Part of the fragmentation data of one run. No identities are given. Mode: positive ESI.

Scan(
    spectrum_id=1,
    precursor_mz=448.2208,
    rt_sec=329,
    peakList=[(95.0865, 9), (127.0874, 6), (143.0608, 7), (152.0627, 8), (152.1093, 7), (176.0619, 7), (199.0660, 8), (204.1154, 9), (250.1741, 6), (251.1582, 13), (301.0583, 6), (372.1977, 6), (381.1897, 6), (397.2593, 9), (406.0708, 8), (412.2497, 7), (413.2351, 7), (425.4658, 6), (445.2632, 6), (446.1866, 24), (446.2569, 7), (448.2238, 100)]
)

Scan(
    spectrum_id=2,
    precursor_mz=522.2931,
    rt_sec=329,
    peakList=[(111.0419, 7), (137.1367, 7), (146.0710, 8), (202.0479, 6), (226.1378, 7), (232.9767, 6), (259.0538, 7), (272.1726, 6), (298.9419, 6), (373.2159, 7), (415.3097, 6), (443.0953, 6), (446.9620, 7), (468.3116, 7), (480.4875, 7), (486.3062, 7), (502.3330, 6), (504.2795, 22), (506.2865, 13), (520.2787, 14), (520.3242, 15), (522.2944, 100)]
)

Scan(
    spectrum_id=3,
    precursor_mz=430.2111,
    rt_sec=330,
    peakList=[(62.8932, 1), (162.0959, 1), (165.0229, 1), (169.1155, 1), (177.1277, 1), (181.0588, 1), (198.0677, 2), (199.0744, 1), (201.0948, 1), (206.2020, 1), (233.0797, 1), (291.0835, 1), (317.1244, 2), (327.1213, 1), (379.2029, 1), (382.2357, 1), (394.2357, 2), (396.2148, 1), (400.2018, 1), (427.2554, 2), (428.2762, 4), (430.2125, 100)]
)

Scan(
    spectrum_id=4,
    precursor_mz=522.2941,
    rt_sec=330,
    peakList=[(111.0880, 5), (188.0801, 5), (213.0365, 7), (223.0807, 5), (244.1119, 5), (263.1281, 4), (318.8878, 5), (330.1121, 4), (336.1454, 4), (349.2011, 6), (391.1782, 4), (468.3073, 5), (504.2840, 12), (505.2869, 6), (506.2821, 8), (507.2650, 4), (508.5164, 4), (509.3739, 5), (514.2184, 5), (520.2499, 5), (520.3243, 19), (522.2952, 100)]
)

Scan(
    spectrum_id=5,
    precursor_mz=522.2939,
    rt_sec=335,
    peakList=[(123.0811, 3), (134.9502, 3), (159.0797, 3), (190.1335, 3), (191.1274, 2), (228.0603, 3), (251.0952, 3), (304.1083, 3), (318.2271, 2), (363.3132, 3), (375.2642, 3), (405.9778, 3), (414.3050, 3), (462.2632, 3), (478.2697, 4), (486.3201, 4), (490.2679, 3), (498.4778, 3), (504.2858, 11), (505.2894, 6), (506.2832, 10), (522.2946, 100)]
)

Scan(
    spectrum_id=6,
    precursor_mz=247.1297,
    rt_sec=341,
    peakList=[(95.0883, 52), (133.1020, 45), (135.0519, 57), (155.0413, 47), (162.0702, 48), (170.0688, 61), (171.1124, 45), (194.1098, 59), (204.0324, 45), (209.0869, 84), (218.0942, 100), (218.1642, 47), (219.0941, 55), (221.0515, 49), (225.0958, 59), (225.7453, 50), (228.0927, 51), (231.0889, 61), (234.0997, 46), (237.9841, 55), (245.1324, 52), (247.1296, 100)]
)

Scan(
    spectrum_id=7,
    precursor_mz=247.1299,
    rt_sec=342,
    peakList=[(112.9985, 37), (120.0310, 38), (148.1200, 35), (149.0596, 39), (181.9218, 37), (184.0269, 35), (194.0990, 37), (194.1197, 50), (201.0951, 40), (209.0024, 90), (210.0845, 37), (218.0956, 73), (222.0411, 36), (225.1061, 37), (226.0975, 37), (227.0163, 54), (227.0930, 39), (229.0755, 60), (234.1078, 80), (235.1040, 100), (242.0202, 39), (245.0279, 46)]
)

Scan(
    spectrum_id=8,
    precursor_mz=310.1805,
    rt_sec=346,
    peakList=[(107.9662, 8), (109.0961, 8), (137.0942, 9), (138.1012, 10), (165.0973, 9), (173.1357, 8), (179.0710, 8), (195.1435, 8), (200.1038, 7), (217.1141, 7), (222.0775, 7), (223.0565, 7), (246.0533, 7), (251.0924, 7), (269.1054, 9), (277.2163, 11), (291.6842, 8), (293.1578, 8), (305.1439, 7), (308.2183, 8), (308.2563, 8), (310.1805, 100)]
)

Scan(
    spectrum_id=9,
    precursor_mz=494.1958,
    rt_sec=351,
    peakList=[(136.9901, 7), (147.0841, 16), (155.0195, 7), (218.0885, 7), (234.1140, 8), (252.1257, 11), (282.1419, 11), (284.1476, 12), (302.1196, 11), (314.1204, 14), (316.1148, 9), (332.1293, 16), (334.1234, 8), (380.1826, 11), (398.1983, 13), (412.2029, 8), (434.1885, 7), (440.6693, 8), (459.3284, 6), (466.2031, 21), (467.7780, 8), (494.1970, 100)]
)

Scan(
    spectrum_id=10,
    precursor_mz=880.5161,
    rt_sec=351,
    peakList=[(432.2280, 100), (433.2299, 19), (434.2256, 28), (435.2285, 7), (471.2823, 8), (476.2514, 2)]
)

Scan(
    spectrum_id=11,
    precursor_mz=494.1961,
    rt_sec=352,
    peakList=[(147.0820, 12), (252.1313, 23), (264.1302, 13), (266.1361, 15), (286.1409, 8), (314.1191, 12), (317.1220, 9), (332.1321, 32), (333.1407, 13), (334.1252, 10), (351.1457, 8), (380.1826, 13), (410.2483, 8), (412.2149, 10), (413.2182, 8), (416.1651, 11), (430.2253, 12), (448.1884, 20), (450.2886, 8), (466.1951, 13), (492.2374, 17), (494.1964, 100)]
)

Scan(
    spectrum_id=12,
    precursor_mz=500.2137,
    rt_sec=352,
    peakList=[(148.9184, 7), (162.9563, 6), (218.0273, 7), (235.0530, 6), (239.2240, 6), (247.0219, 7), (275.2219, 6), (333.4003, 6), (382.7773, 6), (417.2798, 5), (422.1806, 6), (432.2277, 100), (433.2308, 33), (433.2895, 6), (434.2216, 35), (434.2843, 6), (435.2294, 8), (441.2087, 6), (456.2289, 5), (477.7265, 6), (482.1736, 6), (497.1962, 6)]
)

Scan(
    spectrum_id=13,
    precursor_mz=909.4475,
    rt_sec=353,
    peakList=[(432.2283, 100), (433.2305, 30), (434.2260, 28), (435.2281, 8), (450.1904, 4), (494.1973, 8), (495.2003, 5), (496.1949, 11), (497.1974, 7), (500.2150, 4), (501.2201, 2)]
)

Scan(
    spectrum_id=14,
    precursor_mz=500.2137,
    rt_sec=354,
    peakList=[(119.0849, 7), (146.0955, 8), (177.0674, 7), (182.0738, 7), (185.0958, 10), (202.8272, 7), (208.0874, 8), (213.0719, 7), (254.1579, 8), (380.9578, 7), (396.2893, 8), (397.2764, 8), (411.2732, 7), (413.2289, 7), (432.2281, 100), (433.2328, 31), (434.2276, 28), (452.2097, 7), (466.1941, 7), (469.3214, 8), (473.2184, 6), (498.1904, 14)]
)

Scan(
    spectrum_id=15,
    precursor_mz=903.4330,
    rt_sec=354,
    peakList=[(314.1231, 3), (332.1326, 4), (430.2243, 3), (432.2273, 29), (433.2316, 6), (434.2286, 5), (448.1944, 17), (449.1938, 8), (450.1935, 10), (451.1918, 3), (466.2035, 17), (467.2046, 4), (468.1989, 8), (469.2023, 2), (494.1987, 100), (495.2023, 29), (496.1980, 37), (497.2007, 10), (498.1918, 3)]
)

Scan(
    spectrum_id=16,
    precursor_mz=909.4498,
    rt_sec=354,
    peakList=[(432.2285, 100), (433.2317, 36), (434.2260, 30), (435.2285, 10), (448.1916, 2), (450.1873, 3), (451.1941, 3), (466.2058, 3), (468.2007, 3), (494.1991, 7), (495.2029, 7), (496.1960, 11), (497.1999, 7), (498.1958, 3), (500.2153, 4)]
)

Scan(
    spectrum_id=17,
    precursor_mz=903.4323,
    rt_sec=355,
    peakList=[(332.1281, 2), (412.2226, 2), (430.2291, 4), (432.2294, 38), (433.2287, 4), (434.2284, 2), (435.2328, 2), (448.1935, 21), (449.1970, 4), (450.1904, 8), (451.1927, 3), (466.2063, 18), (467.2088, 4), (468.1974, 6), (469.2017, 4), (494.1989, 100), (495.2022, 26), (496.1985, 37), (497.1996, 10), (498.1947, 3)]
)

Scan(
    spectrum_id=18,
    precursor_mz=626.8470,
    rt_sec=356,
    peakList=[(129.0767, 10), (143.0875, 10), (147.0791, 15), (217.1060, 18), (303.2389, 9), (317.2350, 10), (340.6534, 10), (404.7011, 10), (406.2200, 9), (421.2322, 48), (421.7318, 47), (422.2336, 100), (422.7309, 81), (423.2264, 13), (423.7340, 27), (429.2220, 9), (429.7145, 11), (430.2180, 11), (431.2247, 10), (432.2281, 14), (434.2180, 14), (626.8508, 18)]
)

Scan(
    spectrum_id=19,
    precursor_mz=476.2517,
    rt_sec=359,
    peakList=[(144.0909, 5), (159.0093, 6), (175.1125, 6), (258.1050, 6), (262.1186, 6), (320.1006, 6), (361.1615, 7), (403.1955, 6), (404.1471, 6), (413.3004, 7), (422.2085, 7), (430.2097, 6), (431.2157, 6), (432.2205, 7), (432.8372, 6), (442.1901, 7), (443.1911, 10), (473.8577, 10), (474.1638, 22), (474.1978, 6), (474.2824, 6), (476.2538, 100)]
)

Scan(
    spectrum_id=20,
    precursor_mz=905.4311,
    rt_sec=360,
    peakList=[(251.8177, 5), (266.1454, 6), (360.2884, 4), (396.2484, 7), (430.2233, 5), (432.2261, 100), (433.2257, 38), (434.2292, 25), (435.2380, 5), (447.1698, 6), (448.1909, 23), (449.1878, 6), (450.1917, 9), (466.1943, 10), (468.1998, 15), (494.1957, 76), (495.1980, 14), (495.3161, 6), (496.1957, 38), (496.2894, 5), (497.1917, 11), (500.2056, 10)]
)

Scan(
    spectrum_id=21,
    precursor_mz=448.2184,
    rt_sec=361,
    peakList=[(48.9529, 1), (119.0934, 1), (119.8722, 1), (135.0822, 1), (164.1080, 14), (165.1122, 2), (171.0546, 1), (174.0618, 1), (189.0232, 1), (262.1790, 5), (283.2162, 1), (288.2049, 1), (290.1761, 15), (291.1785, 3), (337.1939, 1), (343.3098, 1), (366.2290, 1), (382.2479, 1), (395.7620, 1), (414.2646, 2), (446.2443, 20), (448.2224, 100)]
)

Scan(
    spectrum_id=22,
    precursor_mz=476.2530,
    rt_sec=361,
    peakList=[(133.1026, 3), (135.0799, 3), (159.0799, 3), (183.0542, 3), (191.0726, 3), (214.0459, 3), (238.0312, 3), (241.0869, 3), (246.1688, 3), (251.1586, 3), (355.2299, 3), (356.2133, 3), (389.1385, 3), (395.2422, 3), (400.2564, 3), (431.2226, 3), (440.2896, 3), (442.2021, 6), (451.1210, 3), (456.2075, 4), (473.1629, 3), (476.2551, 100)]
)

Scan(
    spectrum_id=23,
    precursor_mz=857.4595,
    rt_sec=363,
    peakList=[(432.2285, 100), (433.2319, 24), (434.2271, 31), (435.2287, 6), (446.2437, 25), (447.2490, 7), (448.2245, 75), (449.2276, 17), (450.2206, 25), (451.2243, 6)]
)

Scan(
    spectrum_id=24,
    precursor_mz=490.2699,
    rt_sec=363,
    peakList=[(71.0409, 9), (151.1124, 10), (177.1742, 13), (181.0673, 10), (220.1393, 12), (246.1128, 12), (285.1557, 9), (289.2163, 10), (294.2198, 9), (362.1277, 10), (401.1628, 13), (412.2099, 17), (416.2117, 16), (419.2706, 13), (429.6851, 11), (432.2166, 16), (438.2045, 14), (454.2938, 13), (466.2115, 14), (488.1604, 11), (488.2036, 11), (490.2725, 100)]
)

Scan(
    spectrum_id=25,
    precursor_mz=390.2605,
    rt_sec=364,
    peakList=[(99.0788, 5), (135.1145, 5), (149.0229, 5), (153.0757, 5), (157.0208, 5), (160.0730, 5), (161.0969, 8), (163.1367, 4), (164.1066, 4), (166.0888, 11), (168.0511, 5), (178.0881, 5), (181.0483, 5), (197.0713, 7), (201.0226, 5), (212.0416, 5), (303.1966, 5), (335.1628, 5), (344.6829, 5), (351.2289, 5), (357.7023, 4), (390.2603, 100)]
)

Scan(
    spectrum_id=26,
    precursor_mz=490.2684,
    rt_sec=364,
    peakList=[(153.0856, 6), (167.1880, 8), (170.9947, 6), (191.0671, 7), (199.0972, 7), (252.0962, 7), (260.1059, 6), (290.2119, 7), (292.9816, 6), (365.1385, 10), (385.2030, 6), (394.2312, 6), (412.1812, 9), (412.2126, 8), (427.0854, 7), (431.2123, 8), (432.2216, 6), (442.1791, 7), (448.1942, 6), (464.1655, 6), (488.3008, 7), (490.2704, 100)]
)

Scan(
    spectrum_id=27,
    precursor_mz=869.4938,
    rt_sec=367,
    peakList=[(410.2658, 3), (446.2442, 100), (447.2467, 20), (448.2410, 27), (449.2431, 6)]
)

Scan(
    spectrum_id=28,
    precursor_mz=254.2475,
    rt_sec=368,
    peakList=[(142.1247, 4), (149.1328, 3), (156.1370, 4), (161.0962, 10), (162.1032, 4), (167.1457, 3), (184.1694, 4), (205.0602, 3), (207.1131, 8), (208.1272, 3), (214.1185, 4), (216.1231, 5), (227.0771, 3), (228.1808, 3), (232.1085, 3), (233.1101, 3), (237.0833, 3), (241.1163, 8), (242.1145, 16), (243.1056, 7), (252.1259, 3), (254.2486, 100)]
)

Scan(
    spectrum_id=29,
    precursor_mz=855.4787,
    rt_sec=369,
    peakList=[(432.2284, 45), (433.2304, 10), (434.2263, 15), (435.2282, 2), (446.2440, 100), (447.2463, 19), (448.2406, 24), (449.2424, 5)]
)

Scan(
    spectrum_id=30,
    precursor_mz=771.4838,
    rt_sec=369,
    peakList=[(149.0642, 7), (233.0861, 8), (236.0672, 8), (288.0901, 7), (322.1555, 8), (343.2324, 9), (409.2048, 8), (426.2428, 12), (432.2248, 33), (433.2275, 12), (434.2260, 24), (435.2304, 12), (437.2922, 7), (444.2238, 10), (447.2546, 7), (448.2686, 7), (565.2349, 8), (596.2916, 8), (660.3543, 7), (666.8550, 10), (754.4167, 9), (771.4897, 100)]
)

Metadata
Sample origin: Cyanobacteria
Acquired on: maXis
Preparation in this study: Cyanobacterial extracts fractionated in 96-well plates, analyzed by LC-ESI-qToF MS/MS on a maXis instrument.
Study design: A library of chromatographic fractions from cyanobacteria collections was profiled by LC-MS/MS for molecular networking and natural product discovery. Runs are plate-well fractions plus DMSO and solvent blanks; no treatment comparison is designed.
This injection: method: LC-ESI-qToF MS/MS, maXis
Title: Cyanobacteria
Accession: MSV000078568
